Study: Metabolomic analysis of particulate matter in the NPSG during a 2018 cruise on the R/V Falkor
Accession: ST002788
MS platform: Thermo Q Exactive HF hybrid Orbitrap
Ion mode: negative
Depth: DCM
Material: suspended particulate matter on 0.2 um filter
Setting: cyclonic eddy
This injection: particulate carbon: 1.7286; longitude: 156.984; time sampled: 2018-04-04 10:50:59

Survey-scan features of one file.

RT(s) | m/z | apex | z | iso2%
977 | 131.035 | 8.0e5 | - | -
979 | 60.983 | 1.1e6 | - | -
980 | 94.979 | 1.7e6 | - | -
981 | 122.035 | 1.1e6 | - | -
981 | 121.051 | 8.6e5 | - | -
981 | 134.035 | 8.5e5 | - | -
981 | 120.056 | 7.5e5 | - | -
982 | 106.040 | 8.6e6 | - | -
982 | 107.035 | 3.5e6 | - | -
982 | 109.040 | 2.4e6 | 1 | -
982 | 145.051 | 1.6e6 | - | -
982 | 132.056 | 1.6e6 | - | -
982 | 91.029 | 1.5e6 | - | -
982 | 148.051 | 1.0e6 | - | -
982 | 136.051 | 8.9e5 | - | -
982 | 163.062 | 8.7e5 | - | -
982 | 65.013 | 8.5e5 | - | -
982 | 131.035 | 8.5e5 | - | -
983 | 92.024 | 8.8e5 | - | -
983 | 68.013 | 8.5e5 | - | -
984 | 61.001 | 9.0e5 | - | -
986 | 96.969 | 1.0e6 | - | -
987 | 132.983 | 1.9e6 | - | -
988 | 94.979 | 1.7e6 | - | -
990 | 60.983 | 9.0e5 | - | -
1000 | 60.983 | 1.0e6 | - | -
1010 | 107.035 | 2.5e6 | - | -
1010 | 145.051 | 8.9e5 | - | -
1010 | 131.035 | 7.4e5 | - | -
1011 | 106.040 | 5.9e6 | - | -
1011 | 83.024 | 2.3e6 | - | -
1012 | 94.979 | 1.8e6 | - | -
1012 | 68.013 | 7.9e5 | - | -
1012 | 65.013 | 7.7e5 | - | -
1015 | 132.983 | 1.8e6 | - | -
1019 | 100.984 | 4.4e6 | - | -
1019 | 140.965 | 2.6e6 | - | -
1019 | 118.941 | 2.0e6 | - | -
1019 | 80.011 | 1.9e6 | - | -
1019 | 156.942 | 1.3e6 | - | -
1021 | 132.983 | 1.6e6 | - | -
1024 | 60.983 | 1.1e6 | - | -
1025 | 106.040 | 6.1e6 | - | -
1025 | 107.035 | 2.3e6 | 1 | -
1025 | 83.024 | 2.1e6 | - | -
1025 | 109.040 | 2.0e6 | - | -
1025 | 91.029 | 1.2e6 | - | -
1025 | 65.013 | 1.0e6 | - | -
1025 | 68.013 | 9.7e5 | - | -
1025 | 92.024 | 8.8e5 | - | -
1032 | 60.983 | 9.3e5 | - | -
1035 | 107.035 | 2.4e6 | 1 | -
1035 | 94.979 | 1.5e6 | - | -
1041 | 60.983 | 1.0e6 | - | -
1046 | 94.979 | 1.6e6 | - | -
1052 | 94.979 | 1.4e6 | - | -
1052 | 60.983 | 1.1e6 | - | -
1054 | 132.983 | 1.8e6 | - | -
1055 | 76.990 | 1.2e6 | - | -
1060 | 61.001 | 9.2e5 | - | -
1061 | 60.983 | 1.0e6 | - | -
1062 | 148.961 | 8.9e5 | - | -
1063 | 106.040 | 7.2e6 | 1 | -
1071 | 60.983 | 9.3e5 | - | -
1073 | 60.983 | 8.3e5 | - | -
1078 | 132.983 | 1.7e6 | - | -
1078 | 60.983 | 1.0e6 | - | -
1082 | 94.979 | 1.6e6 | - | -
1088 | 65.013 | 1.6e6 | - | -
1088 | 68.013 | 1.3e6 | - | -
1088 | 66.009 | 9.6e5 | - | -
1088 | 82.029 | 8.0e5 | - | -
1090 | 60.983 | 9.7e5 | - | -
1094 | 96.959 | 1.9e6 | - | -
1100 | 132.983 | 1.8e6 | - | -
1101 | 106.040 | 7.5e6 | - | -
1101 | 107.035 | 2.8e6 | - | -
1101 | 91.029 | 1.3e6 | - | -
1101 | 145.051 | 1.1e6 | - | -
1101 | 148.051 | 8.2e5 | - | -
1101 | 131.035 | 8.0e5 | - | -
1101 | 122.035 | 7.6e5 | - | -
1103 | 60.983 | 1.0e6 | - | -
1115 | 94.979 | 1.5e6 | - | -
1115 | 60.983 | 1.1e6 | - | -
1116 | 96.959 | 3.0e6 | - | -
1116 | 180.958 | 2.4e6 | - | -
1116 | 140.965 | 9.6e5 | - | -
1116 | 118.941 | 8.4e5 | - | -
1120 | 60.983 | 1.0e6 | - | -
1122 | 96.959 | 1.4e6 | - | -
1122 | 122.035 | 8.0e5 | - | -
1122 | 66.009 | 7.6e5 | - | -
1125 | 94.979 | 1.4e6 | - | -
1127 | 94.979 | 1.6e6 | - | -
1133 | 107.035 | 3.0e6 | - | -
1133 | 122.035 | 8.9e5 | - | -
1136 | 132.983 | 1.7e6 | - | -
1136 | 94.979 | 1.4e6 | - | -
1137 | 60.983 | 9.3e5 | - | -
1141 | 90.970 | 4.2e6 | - | -
1142 | 132.983 | 1.6e6 | - | -
1146 | 66.009 | 8.2e5 | - | -
1147 | 94.979 | 1.5e6 | - | -
1150 | 122.035 | 8.5e5 | - | -
1157 | 94.979 | 1.5e6 | - | -
1157 | 60.983 | 1.0e6 | - | -
1161 | 60.983 | 7.4e5 | - | -
1162 | 140.965 | 3.1e6 | 1 | -
1164 | 156.942 | 1.4e6 | - | -
1167 | 132.056 | 2.2e6 | 1 | -
1167 | 130.040 | 8.0e5 | - | -
1168 | 180.958 | 5.0e6 | 1 | 15
1169 | 106.040 | 1.3e7 | 1 | 2
1169 | 83.024 | 5.1e6 | - | -
1169 | 109.040 | 5.0e6 | 1 | -
1169 | 107.035 | 5.0e6 | 1 | -
1169 | 68.013 | 2.6e6 | - | -
1169 | 91.029 | 2.2e6 | - | -
1169 | 145.051 | 2.2e6 | - | -
1169 | 65.013 | 1.9e6 | - | -
1169 | 66.009 | 1.9e6 | - | -
1169 | 92.024 | 1.6e6 | - | -
1169 | 82.029 | 1.6e6 | - | -
1169 | 136.051 | 1.6e6 | - | -
1169 | 148.051 | 1.5e6 | - | -
1169 | 122.035 | 1.5e6 | - | -
1169 | 131.035 | 1.2e6 | - | -
1169 | 163.062 | 1.2e6 | - | -
1169 | 134.035 | 1.2e6 | - | -
1169 | 107.024 | 1.1e6 | - | -
1169 | 120.056 | 1.1e6 | - | -
1169 | 108.019 | 1.1e6 | - | -
1169 | 65.997 | 1.1e6 | - | -
1169 | 81.045 | 1.0e6 | - | -
1169 | 95.024 | 9.9e5 | - | -
1169 | 82.040 | 9.7e5 | - | -
1169 | 105.045 | 9.7e5 | - | -
1169 | 110.035 | 9.6e5 | - | -
1169 | 121.051 | 8.9e5 | - | -
1169 | 150.066 | 8.6e5 | - | -
1169 | 86.024 | 8.3e5 | - | -
1169 | 124.051 | 8.0e5 | - | -
1169 | 98.024 | 7.8e5 | - | -
1169 | 118.040 | 7.7e5 | - | -
1169 | 133.051 | 7.7e5 | - | -
1169 | 175.062 | 7.6e5 | - | -
1169 | 157.051 | 7.6e5 | - | -
1169 | 123.055 | 7.5e5 | - | -
1169 | 125.035 | 7.4e5 | - | -
1170 | 60.983 | 1.0e6 | - | -
1171 | 246.930 | 4.8e6 | 1 | 15
1171 | 312.902 | 2.4e6 | - | -
1171 | 286.923 | 1.7e6 | - | -
1171 | 262.908 | 1.0e6 | - | -
1172 | 222.915 | 1.2e6 | - | -
1177 | 328.880 | 8.7e5 | - | -
1177 | 378.874 | 1.1e6 | 1 | -
1177 | 394.851 | 7.4e5 | - | -
1178 | 352.895 | 2.0e6 | - | -
1180 | 418.867 | 2.3e6 | 1 | -
1181 | 524.831 | 1.1e6 | - | -
1184 | 336.889 | 3.2e6 | - | -
1185 | 283.906 | 1.6e6 | - | -
1185 | 357.386 | 7.7e5 | - | -
1186 | 311.892 | 8.4e5 | - | -
1187 | 61.001 | 1.3e6 | - | -
1188 | 303.903 | 3.1e6 | 2 | -
1189 | 442.852 | 1.5e6 | - | -
1191 | 60.983 | 1.1e6 | - | -
1192 | 122.035 | 8.2e5 | - | -
1192 | 131.035 | 7.8e5 | - | -
1195 | 409.868 | 2.9e6 | - | -
1195 | 389.871 | 2.8e6 | - | -
1198 | 356.885 | 3.6e6 | 1 | -
1198 | 462.850 | 1.9e6 | - | -
1198 | 60.967 | 8.2e5 | - | -
1199 | 337.390 | 7.5e5 | - | -
1201 | 250.921 | 1.8e6 | - | -
1202 | 60.983 | 1.0e6 | - | -
1204 | 410.368 | 7.8e5 | - | -
1207 | 61.001 | 9.5e5 | - | -
1208 | 68.013 | 1.5e6 | - | -
1208 | 60.983 | 1.2e6 | - | -
1208 | 344.877 | 1.0e6 | - | -
1209 | 109.040 | 3.0e6 | 1 | -
1209 | 91.029 | 1.7e6 | - | -
1209 | 145.051 | 1.3e6 | - | -
1209 | 122.035 | 9.6e5 | - | -
1209 | 148.051 | 9.2e5 | - | -
1209 | 136.051 | 7.8e5 | - | -
1210 | 417.857 | 1.2e6 | - | -
1212 | 310.878 | 4.5e6 | 1 | -
1212 | 291.896 | 9.1e5 | - | -
1214 | 204.913 | 2.8e6 | - | -
1214 | 628.771 | 2.0e6 | - | -
1216 | 609.790 | 7.8e5 | 1 | -
1217 | 244.906 | 4.7e6 | - | -
1217 | 178.933 | 2.2e6 | - | -
1217 | 522.807 | 2.1e6 | - | -
